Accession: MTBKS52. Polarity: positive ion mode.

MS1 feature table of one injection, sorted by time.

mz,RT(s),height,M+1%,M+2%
670.605,1063,5.4e1,-,-
611.627,1063,3.3e1,-,-
763.511,1063,3.2e1,-,-
429.311,1063,2.9e1,-,-
528.415,1063,2.6e1,-,-
446.312,1063,1.4e1,-,-
136.021,1063,1.3e1,-,-
614.544,1063,5.7e1,-,-
599.522,1063,4.3e1,-,-
495.467,1063,2.5e1,-,-
512.408,1063,1.8e1,-,-
720.705,1064,3.9e1,-,-
685.427,1064,3.7e1,-,-
357.260,1064,3.1e1,-,-
570.578,1064,3.0e1,-,-
527.420,1064,1.5e1,-,-
656.612,1065,4.7e1,-,-
642.586,1065,4.7e1,-,-
522.500,1065,4.2e1,-,-
313.236,1065,2.9e1,-,-
746.571,1065,2.8e1,-,-
664.456,1065,2.5e1,-,-
577.540,1065,5.4e1,-,-
574.528,1065,5.1e1,-,-
659.609,1065,4.9e1,-,-
597.605,1065,4.5e1,-,-
694.496,1065,3.7e1,-,-
717.667,1065,2.4e1,-,-
447.349,1065,2.1e1,-,-
438.392,1065,1.9e1,-,-
575.522,1066,5.9e1,-,-
690.659,1066,5.4e1,-,-
549.517,1066,4.9e1,-,-
600.530,1066,4.7e1,-,-
643.586,1066,4.5e1,-,-
406.333,1066,3.3e1,-,-
548.503,1066,5.9e1,-,-
649.635,1066,5.9e1,-,-
678.684,1066,5.2e1,-,-
523.490,1066,4.3e1,-,-
546.486,1066,3.6e1,-,-
357.255,1066,3.4e1,-,-
512.519,1066,3.2e1,-,-
507.460,1066,3.1e1,-,-
525.505,1066,3.1e1,-,-
589.536,1067,5.8e1,-,-
629.567,1067,5.3e1,-,-
560.515,1067,4.2e1,-,-
671.612,1067,3.5e1,-,-
569.578,1067,3.0e1,-,-
217.111,1067,2.7e1,-,-
484.488,1067,1.9e1,-,-
801.637,1067,1.4e1,-,-
647.616,1067,5.2e1,-,-
692.684,1067,5.1e1,-,-
551.528,1067,5.0e1,-,-
526.527,1067,4.1e1,-,-
719.704,1067,3.2e1,-,-
532.476,1067,2.9e1,-,-
536.511,1068,5.9e1,-,-
665.655,1068,3.3e1,-,-
705.674,1068,2.9e1,-,-
408.797,1069,4.8e1,-,-
450.787,1070,5.7e1,-,-
272.882,1070,5.2e1,-,-
178.994,1070,3.8e1,-,-
391.791,1070,4.1e1,-,-
475.715,1070,3.0e1,-,-
342.806,1070,2.8e1,-,-
368.819,1070,2.3e1,-,-
358.816,1071,5.5e1,-,-
112.963,1071,4.1e1,-,-
158.001,1071,4.5e1,-,-
126.967,1072,3.7e1,-,-
171.990,1072,3.7e1,-,-
124.956,1072,2.3e1,-,-
314.814,1072,2.1e1,-,-
195.993,1072,1.8e1,-,-
254.918,1072,5.8e1,-,-
199.984,1072,3.4e1,-,-
477.704,1072,1.3e1,-,-
397.744,1073,2.7e1,-,-
293.851,1073,2.1e1,-,-
441.746,1073,1.1e1,-,-
523.664,1073,9.1e0,-,-
425.759,1073,4.2e1,-,-
354.832,1073,4.1e1,-,-
286.883,1073,3.4e1,-,-
133.931,1073,3.2e1,-,-
253.912,1074,5.7e1,-,-
174.955,1074,4.9e1,-,-
212.885,1074,2.1e1,-,-
360.804,1074,2.0e1,-,-
346.786,1074,1.0e1,-,-
175.950,1074,3.3e1,-,-
359.807,1074,1.8e1,-,-
239.886,1075,3.6e1,-,-
201.975,1075,3.5e1,-,-
320.872,1075,3.3e1,-,-
109.966,1075,7.1e0,-,-
156.969,1076,5.4e1,-,-
117.936,1076,3.2e1,-,-
260.877,1076,2.2e1,-,-
131.975,1076,1.6e1,-,-
143.039,1076,1.5e1,-,-
275.884,1076,5.7e1,-,-
208.417,1076,1.3e1,-,-
262.862,1077,3.6e1,-,-
494.806,1077,3.6e1,-,-
143.961,1077,3.1e1,-,-
180.988,1077,1.6e1,-,-
117.971,1077,7.7e0,-,-
304.893,1078,4.5e1,-,-
109.020,1078,2.1e1,-,-
112.960,1078,5.4e1,-,-
370.836,1078,1.0e1,-,-
610.627,1078,7.1e0,-,-
145.933,1079,4.2e1,-,-
110.520,1079,3.2e1,-,-
125.470,1079,1.5e1,-,-
206.431,1079,1.1e1,-,-
103.958,1079,9.1e0,-,-
105.962,1079,9.1e0,-,-
126.961,1079,3.1e1,-,-
183.983,1079,2.8e1,-,-
148.470,1079,1.2e1,-,-
185.982,1079,1.2e1,-,-
512.815,1080,4.6e1,-,-
299.909,1080,2.6e1,-,-
122.965,1080,9.1e0,-,-
130.009,1081,1.7e1,-,-
293.871,1081,1.2e1,-,-
259.888,1082,5.3e1,-,-
512.825,1082,3.0e1,-,-
271.894,1082,1.6e1,-,-
160.969,1082,1.5e1,-,-
364.788,1082,1.3e1,-,-
277.859,1082,1.2e1,-,-
318.797,1082,2.9e1,-,-
434.733,1082,8.1e0,-,-
185.921,1083,2.0e1,-,-
247.937,1083,1.5e1,-,-
126.967,1083,2.4e1,-,-
127.452,1083,1.3e1,-,-
108.956,1083,9.6e0,-,-
481.720,1084,1.3e1,-,-
131.971,1084,2.9e1,-,-
140.957,1084,2.5e1,-,-
361.792,1084,1.8e1,-,-
131.929,1084,1.4e1,-,-
145.928,1085,4.1e1,-,-
117.936,1085,3.0e1,-,-
140.962,1085,2.1e1,-,-
109.020,1085,1.4e1,-,-
597.629,1085,1.1e1,-,-
332.795,1085,9.1e0,-,-
595.659,1085,8.4e0,-,-
525.697,1085,1.7e1,-,-
671.621,1085,8.1e0,62,-
101.964,1085,7.1e0,-,-
285.888,1086,1.9e1,-,-
103.953,1086,1.0e1,-,-
406.791,1086,1.8e1,-,-
138.991,1086,1.6e1,-,-
217.855,1086,1.5e1,-,-
136.460,1086,1.4e1,-,-
480.706,1087,2.4e1,-,-
100.016,1087,7.1e0,-,-
259.894,1087,4.4e1,-,-
406.786,1087,1.7e1,-,-
143.962,1088,3.9e1,-,-
145.933,1088,3.4e1,-,-
218.871,1088,1.5e1,-,-
115.969,1089,3.9e1,-,-
288.895,1089,2.2e1,-,-
127.457,1089,1.4e1,-,-
185.917,1089,1.1e1,-,-
263.867,1089,4.0e1,-,-
361.789,1089,1.7e1,-,-
173.875,1089,7.1e0,-,-
303.880,1090,2.4e1,-,-
108.966,1090,1.1e1,-,-
581.644,1090,1.0e1,-,-
256.894,1091,2.9e1,-,-
288.888,1091,1.7e1,-,-
236.945,1091,9.1e0,-,-
244.873,1091,4.6e1,-,-
213.883,1091,1.1e1,-,-
156.969,1092,2.3e1,-,-
480.718,1092,2.2e1,-,-
218.867,1092,1.4e1,-,-
319.796,1092,8.1e0,-,-
299.903,1092,9.1e0,-,-
145.935,1093,4.4e1,-,-
510.719,1093,9.1e0,-,-
155.989,1093,9.0e0,-,-
241.889,1094,2.6e1,-,-
149.958,1094,1.8e1,-,-
509.710,1094,1.4e1,-,-
125.962,1094,8.1e0,-,-
